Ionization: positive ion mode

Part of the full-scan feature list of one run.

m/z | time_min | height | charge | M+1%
454.439 | 14.08 | 1.2e1 | - | -
490.427 | 14.08 | 1.1e1 | - | -
485.106 | 14.09 | 4.1e1 | - | -
100.010 | 14.09 | 2.2e1 | - | -
124.961 | 14.09 | 9.0e0 | - | -
487.349 | 14.11 | 1.9e1 | - | -
144.981 | 14.11 | 1.3e1 | - | -
598.533 | 14.11 | 1.0e1 | - | -
552.549 | 14.11 | 1.5e1 | - | -
630.589 | 14.11 | 1.4e1 | - | -
101.011 | 14.11 | 1.1e1 | - | -
110.016 | 14.12 | 2.5e1 | - | -
128.949 | 14.12 | 9.1e0 | - | -
518.457 | 14.13 | 1.0e1 | - | -
145.955 | 14.14 | 2.8e1 | - | -
620.606 | 14.14 | 1.4e1 | - | -
522.495 | 14.14 | 1.3e1 | - | -
125.967 | 14.14 | 1.2e1 | - | -
664.668 | 14.14 | 8.1e0 | - | -
279.224 | 14.15 | 5.4e1 | - | -
140.996 | 14.15 | 5.1e1 | - | -
335.148 | 14.15 | 2.8e1 | - | -
182.961 | 14.16 | 6.2e1 | - | -
562.528 | 14.16 | 1.7e1 | - | -
478.425 | 14.16 | 1.5e1 | - | -
506.260 | 14.16 | 1.3e1 | - | -
243.881 | 14.16 | 5.4e1 | - | -
157.084 | 14.16 | 1.9e1 | - | -
114.016 | 14.16 | 9.3e0 | - | -
443.333 | 14.17 | 2.1e1 | - | -
142.993 | 14.17 | 1.9e1 | - | -
568.567 | 14.17 | 1.5e1 | - | -
146.983 | 14.17 | 9.1e0 | - | -
440.429 | 14.18 | 1.5e1 | - | -
536.503 | 14.18 | 1.3e1 | - | -
125.977 | 14.18 | 9.1e0 | - | -
165.985 | 14.19 | 2.1e1 | - | -
157.084 | 14.19 | 1.9e1 | - | -
608.606 | 14.19 | 1.7e1 | - | -
464.430 | 14.19 | 1.6e1 | - | -
